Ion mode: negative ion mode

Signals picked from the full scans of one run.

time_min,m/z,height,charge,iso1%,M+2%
7.70,689.339,3.9e1,-,-,-
7.70,127.870,1.1e1,-,-,-
7.71,190.922,7.1e0,-,-,-
7.71,182.894,4.1e0,-,-,-
7.72,145.932,1.8e1,-,-,-
7.72,159.868,9.1e0,-,-,-
7.73,125.875,1.7e1,-,-,-
7.74,146.942,2.5e1,-,-,-
7.74,735.356,1.7e1,-,-,-
7.75,206.974,2.2e1,-,-,-
7.75,114.934,8.1e0,-,-,-
7.76,103.919,1.5e1,-,-,-
7.76,123.906,5.0e0,-,-,-
7.79,563.110,9.5e0,-,-,-
7.80,173.874,1.8e1,-,-,-
7.80,207.830,6.1e0,-,-,-
7.81,162.982,1.4e1,-,-,-
7.85,105.934,4.1e0,-,-,-
7.86,144.923,1.5e1,-,-,-
7.86,689.333,5.1e0,-,-,-
7.87,112.989,6.1e0,-,-,-
7.88,545.307,1.2e1,-,-,-
7.88,145.930,1.1e1,-,-,-
7.88,534.105,1.1e1,-,-,-
7.88,118.995,5.1e0,-,-,-
7.90,146.939,2.2e1,-,-,-
7.90,134.902,1.0e1,-,-,-
7.91,142.944,6.1e0,-,-,-
7.91,103.920,2.2e1,-,-,-
7.91,134.895,1.4e1,-,-,-
7.92,117.929,2.4e1,-,-,-
7.92,563.102,1.8e1,-,-,-
7.92,162.984,1.4e1,-,-,-
7.93,104.926,5.1e0,-,-,-
7.94,114.937,1.3e1,-,-,-
7.96,134.985,1.3e1,-,-,-
7.96,183.013,1.2e1,-,-,-
7.97,178.980,1.2e1,-,-,-
7.97,262.859,1.1e1,-,-,-
7.97,160.846,7.3e0,-,-,-
7.98,476.095,1.0e1,-,-,-
7.99,157.876,5.1e0,-,-,-
8.00,564.112,1.9e1,-,-,-
8.00,127.864,1.2e1,-,-,-
8.00,103.918,1.2e1,-,-,-
8.02,134.990,1.0e1,-,-,-
8.02,114.934,8.4e0,-,-,-
8.02,123.905,6.0e0,-,-,-
8.03,172.856,6.2e0,-,-,-
8.04,100.933,2.9e1,-,-,-
8.04,206.975,1.8e1,-,-,-
8.04,190.931,1.1e1,-,-,-
8.04,263.162,1.1e1,-,-,-
8.05,517.106,1.8e1,-,-,-
8.05,183.019,9.1e0,-,-,-
8.05,118.929,6.4e0,-,-,-
8.05,679.030,6.1e0,-,-,-
8.06,692.348,9.0e0,-,-,-
8.06,263.857,6.1e0,-,-,-
8.06,175.871,4.1e0,-,-,-
8.07,145.927,2.1e1,-,-,-
8.07,476.111,8.1e0,-,-,-
8.08,172.868,1.3e1,-,-,-
8.08,144.926,1.3e1,-,-,-
8.08,105.938,3.1e0,-,-,-
8.08,429.802,7.1e0,-,-,-
8.08,215.872,7.1e0,-,-,-
8.08,1032.419,5.1e0,-,-,-
8.09,129.936,3.7e0,-,-,-
8.10,145.933,1.3e1,-,-,-
8.11,534.106,1.6e1,-,-,-
8.12,527.292,2.9e1,-,-,-
8.12,162.992,9.6e0,-,-,-
8.13,117.932,1.5e1,-,-,-
8.13,115.921,4.2e1,-,-,-
8.13,137.009,3.6e1,-,-,-
8.13,100.933,2.4e1,-,-,-
8.14,160.837,6.1e0,-,-,-
8.14,161.868,3.0e0,-,-,-
8.15,183.014,1.3e1,-,-,-
8.17,102.951,2.7e1,-,-,-
8.17,689.354,2.5e1,-,-,-
8.17,143.867,3.0e0,-,-,-
8.18,173.874,1.9e1,-,-,-
8.19,125.929,1.3e1,-,-,-
8.19,127.868,1.3e1,-,-,-
8.19,617.031,4.1e0,-,-,-
8.20,721.370,3.8e1,-,-,-
8.20,144.926,1.6e1,-,-,-
8.21,122.894,7.1e0,-,-,-
8.23,100.933,1.8e1,-,-,-
8.23,511.259,1.4e1,-,-,-
8.24,183.013,1.3e1,-,-,-
8.24,125.932,1.2e1,-,-,-
8.24,543.742,3.0e0,-,-,-
8.25,115.923,4.5e1,-,-,-
8.26,707.341,4.6e1,-,-,-
8.26,405.265,6.8e0,-,-,-
8.26,215.868,6.4e0,-,-,-
8.27,134.990,1.1e1,-,-,-
8.27,118.992,8.9e0,-,-,-
8.28,146.942,1.7e1,-,-,-
8.28,573.288,1.1e1,-,-,-
8.28,126.931,5.1e0,-,-,-
8.29,171.886,5.1e0,-,-,-
8.30,162.983,1.1e1,-,-,-
8.30,476.100,8.1e0,-,-,-
8.31,187.853,8.1e0,-,-,-
8.32,100.929,2.5e1,-,-,-
8.32,125.875,2.0e1,-,-,-
8.32,114.941,1.8e1,-,-,-
8.34,100.937,2.2e1,-,-,-
8.34,169.886,8.1e0,-,-,-
8.35,563.095,5.4e0,-,-,-
8.35,198.875,5.1e0,-,-,-
8.36,215.875,7.1e0,-,-,-
8.36,197.809,7.1e0,-,-,-
8.38,272.783,1.1e1,-,-,-
8.39,134.900,1.4e1,-,-,-
8.39,182.860,5.1e0,-,-,-
8.40,137.007,3.1e1,-,-,-
8.40,145.931,1.6e1,-,-,-
8.40,223.033,1.1e1,-,-,-
8.41,114.937,1.5e1,-,-,-
8.42,690.360,1.7e1,-,-,-
8.42,206.973,1.5e1,-,-,-
8.42,760.248,8.1e0,-,-,-
8.43,262.862,1.2e1,-,-,-
8.43,573.287,1.0e1,-,-,-
8.44,103.923,2.1e1,-,-,-
8.44,125.931,1.7e1,-,-,-
8.44,127.874,1.5e1,-,-,-
8.44,122.899,5.1e0,-,-,-
8.45,137.010,3.6e1,-,-,-
8.45,102.952,3.0e1,-,-,-
8.45,217.871,1.4e1,-,-,-
8.45,118.928,9.2e0,-,-,-
8.46,173.872,2.0e1,-,-,-
8.46,162.980,1.5e1,-,-,-
8.46,161.872,7.1e0,-,-,-
8.46,216.865,6.1e0,-,-,-
8.47,132.900,3.0e0,-,-,-
8.48,118.930,1.1e1,-,-,-
8.49,206.974,2.2e1,-,-,-
8.50,690.314,1.1e1,-,-,-
8.50,129.870,7.1e0,-,-,-
8.51,469.795,1.1e1,-,-,-
8.52,707.356,2.5e1,1,33,-
8.52,145.932,1.9e1,-,-,-
8.53,127.872,2.1e1,-,-,-
8.53,162.984,1.4e1,-,-,-
8.54,767.363,5.1e0,-,-,-
8.55,100.930,2.2e1,-,-,-
8.55,178.978,1.1e1,-,-,-
8.56,134.894,1.6e1,-,-,-
8.56,118.998,8.3e0,-,-,-
8.56,162.840,7.1e0,-,-,-
8.56,263.868,6.1e0,-,-,-
8.57,689.341,2.4e1,-,-,-
8.57,187.846,1.8e1,-,-,-
8.57,135.904,1.0e1,-,-,-
8.57,172.874,9.8e0,-,-,-
8.57,178.849,5.1e0,-,-,-
8.57,117.930,2.2e1,-,-,-
8.58,179.846,3.0e0,-,-,-
8.60,379.778,7.1e0,-,-,-
8.60,469.783,4.1e0,-,-,-
8.60,173.929,3.0e0,-,-,-
8.61,217.867,1.0e1,-,-,-
8.61,104.930,3.0e0,-,-,-
8.61,318.973,3.0e0,-,-,-
8.63,206.969,1.7e1,-,-,-
8.63,123.905,1.0e1,-,-,-
8.64,102.947,3.3e1,-,-,-
8.64,134.877,8.1e0,-,-,-
8.64,576.132,5.4e0,-,-,-
8.64,104.930,3.0e0,-,-,-
8.66,174.874,1.6e1,-,-,-
8.66,180.899,6.1e0,-,-,-
8.67,125.877,2.3e1,-,-,-
8.67,440.824,4.1e0,-,-,-
8.68,100.934,3.0e1,-,-,-
8.69,127.870,1.3e1,-,-,-
8.69,272.799,7.9e0,-,-,-
8.69,154.945,4.1e0,-,-,-
8.72,135.900,1.2e1,-,-,-
8.72,215.867,9.1e0,-,-,-
8.73,112.985,7.5e0,-,-,-
8.74,114.938,1.5e1,-,-,-
8.74,173.873,1.4e1,-,-,-
8.74,187.863,1.0e1,-,-,-
8.74,123.901,7.1e0,-,-,-
8.74,125.929,1.5e1,-,-,-
8.75,127.874,1.3e1,-,-,-
8.75,136.895,8.1e0,-,-,-
8.76,218.873,1.0e1,-,-,-
8.78,114.950,5.6e0,-,-,-
8.79,118.996,8.1e0,-,-,-
8.80,145.931,1.6e1,-,-,-
8.80,114.934,1.3e1,-,-,-
